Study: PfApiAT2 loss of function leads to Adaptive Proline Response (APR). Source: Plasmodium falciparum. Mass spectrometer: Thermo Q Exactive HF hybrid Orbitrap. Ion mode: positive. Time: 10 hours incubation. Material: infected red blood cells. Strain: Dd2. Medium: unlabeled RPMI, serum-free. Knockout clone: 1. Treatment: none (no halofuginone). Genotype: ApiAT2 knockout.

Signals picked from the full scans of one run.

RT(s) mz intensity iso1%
396 779.575 2.5e5 -
396 89.953 1.1e6 -
397 89.618 8.8e5 -
397 83.060 4.1e5 -
397 114.066 4.1e5 -
397 89.616 3.5e5 -
397 796.618 1.2e6 47
397 90.289 4.5e5 -
397 89.729 4.3e5 -
397 778.571 4.0e5 -
397 189.074 3.9e5 -
397 752.555 6.7e5 49
397 792.551 2.7e5 60
397 796.581 3.0e6 48
397 89.841 2.8e6 -
397 794.566 2.1e6 46
397 89.953 1.4e6 -
397 89.840 1.3e6 -
397 770.602 1.0e6 47
397 206.100 4.7e5 -
397 83.060 4.4e5 -
397 90.063 2.5e5 -
398 86.951 2.0e6 -
398 768.587 1.4e6 49
398 87.062 8.6e5 -
398 86.949 8.5e5 -
398 772.618 7.4e5 54
398 87.175 4.6e5 -
398 87.061 3.4e5 -
398 90.401 2.8e5 -
398 89.951 4.8e5 -
398 87.397 4.7e5 -
398 87.732 3.4e5 -
398 188.070 3.6e6 -
398 205.097 3.5e6 -
398 758.602 6.9e5 53
398 87.622 2.1e6 -
398 86.727 8.1e5 -
398 87.621 7.7e5 -
398 140.143 4.9e5 -
398 86.838 3.8e5 -
398 86.725 3.0e5 -
399 778.537 3.4e5 -
399 87.510 1.4e6 -
399 798.597 1.4e6 43
399 742.572 1.8e6 43
399 740.557 3.8e5 40
399 744.588 3.4e6 50
400 102.128 6.5e5 -
400 768.550 4.3e5 67
400 87.510 1.9e6 -
400 87.509 7.3e5 -
400 84.507 3.9e5 -
400 197.151 3.0e5 -
400 766.535 2.6e5 44
400 87.397 1.7e6 -
400 87.733 8.0e5 -
400 87.173 5.6e5 -
400 196.648 2.5e5 -
401 87.734 2.2e6 -
401 87.175 1.8e6 -
401 87.286 7.9e5 -
401 87.846 5.2e5 -
401 86.065 3.3e5 -
401 84.618 2.9e5 -
401 426.357 8.8e5 32
402 730.572 1.7e6 43
402 86.065 5.7e5 -
402 728.557 4.5e5 38
402 752.520 2.8e5 57
402 770.567 1.1e6 47
402 84.731 8.7e5 -
403 84.284 2.0e6 -
403 716.556 5.6e5 48
403 84.618 2.2e6 -
404 84.731 1.5e6 -
404 190.144 7.6e5 11
404 190.395 3.6e5 -
404 168.906 3.1e5 -
404 84.283 9.6e5 -
405 84.284 3.1e6 -
405 83.062 2.9e5 -
406 81.615 3.5e5 -
406 184.073 2.7e6 6
406 764.597 1.0e6 21
406 84.060 6.0e5 -
406 82.951 9.6e5 -
406 750.590 5.9e5 -
406 83.062 4.4e5 -
406 82.949 2.6e5 -
406 81.840 2.6e5 -
407 704.554 2.5e5 -
407 81.393 2.9e6 -
407 81.392 1.2e6 -
407 81.505 1.2e6 -
407 101.071 2.6e5 -
407 690.540 2.5e5 -
407 81.729 2.0e6 -
407 81.616 1.9e6 -
407 754.534 1.3e6 -
407 81.727 7.1e5 -
407 718.572 6.3e5 37
407 743.540 4.8e5 -
407 81.170 3.9e5 -
407 183.640 2.9e5 -
407 81.840 4.1e5 -
408 400.341 1.2e6 32
408 81.728 7.2e5 -
408 174.136 2.0e6 -
408 80.060 8.1e5 -
408 755.537 7.7e5 -
408 78.501 7.3e5 -
408 80.059 2.7e5 -
408 78.502 1.6e6 -
408 791.597 4.6e5 53
408 752.517 2.9e5 62
409 146.165 1.5e6 -
409 793.615 8.5e5 57
409 164.091 3.6e5 -
409 721.590 3.1e5 -
409 128.131 2.5e6 -
409 78.503 2.3e6 -
409 124.087 1.7e6 -
409 742.536 1.0e6 -
409 78.614 9.1e5 -
409 774.561 6.2e5 60
409 72.081 6.1e5 -
409 798.561 6.0e5 43
409 796.545 3.9e5 -
409 78.279 3.6e5 -
409 702.505 3.1e5 49
409 78.613 3.1e5 -
409 692.521 2.3e6 48
409 371.326 1.8e6 24
409 765.583 1.0e6 51
409 147.076 8.1e5 -
409 726.502 5.3e5 45
409 692.555 3.6e5 34
409 690.504 2.9e5 47
409 790.589 2.5e5 -
410 130.159 2.2e6 -
410 127.125 1.2e6 -
410 130.050 8.1e5 -
410 430.374 4.6e5 25
410 101.071 1.2e6 -
410 393.308 5.0e5 29
410 184.169 2.7e5 -
411 260.106 1.3e6 11
411 221.092 2.8e5 -
411 102.128 1.4e6 -
411 778.593 9.5e5 48
411 776.577 8.9e5 54
411 131.049 2.9e5 -
412 210.050 6.8e5 12
412 83.060 4.7e5 -
412 149.059 3.3e5 -
412 214.081 3.2e5 -
412 678.505 3.2e6 39
412 124.087 3.1e6 -
412 173.130 3.1e6 -
412 127.125 2.3e6 -
412 218.100 1.1e6 10
412 700.487 3.9e5 42
412 157.110 3.4e5 -
412 196.118 2.6e5 -
412 301.284 7.4e5 19
412 239.106 3.1e5 -
412 137.046 2.5e5 -
413 202.155 3.0e5 -
413 147.076 2.4e6 -
413 104.107 1.2e6 8
413 288.289 3.1e5 22
413 102.128 1.6e6 -
413 127.125 1.2e6 -
413 72.081 7.1e5 -
413 616.175 3.3e5 36
414 284.330 2.2e6 -
414 564.358 5.4e5 21
414 90.091 2.5e5 -
414 174.149 2.7e5 -
415 130.086 6.3e5 -
415 87.055 3.0e5 -
415 116.107 2.6e5 -
415 201.123 7.5e5 11
415 112.112 3.5e5 -
416 72.081 1.0e6 -
416 231.116 5.3e5 -
416 253.152 3.2e5 16
416 231.170 2.2e6 12
416 130.097 1.8e6 6
416 112.087 4.1e5 -
416 102.128 1.8e6 -
416 202.216 1.4e6 -
416 70.065 4.5e5 8
416 247.166 3.5e5 -
416 101.071 2.6e6 5
416 83.060 7.4e5 -
417 130.086 2.2e6 -
417 147.076 1.8e6 -
417 230.140 4.2e5 -
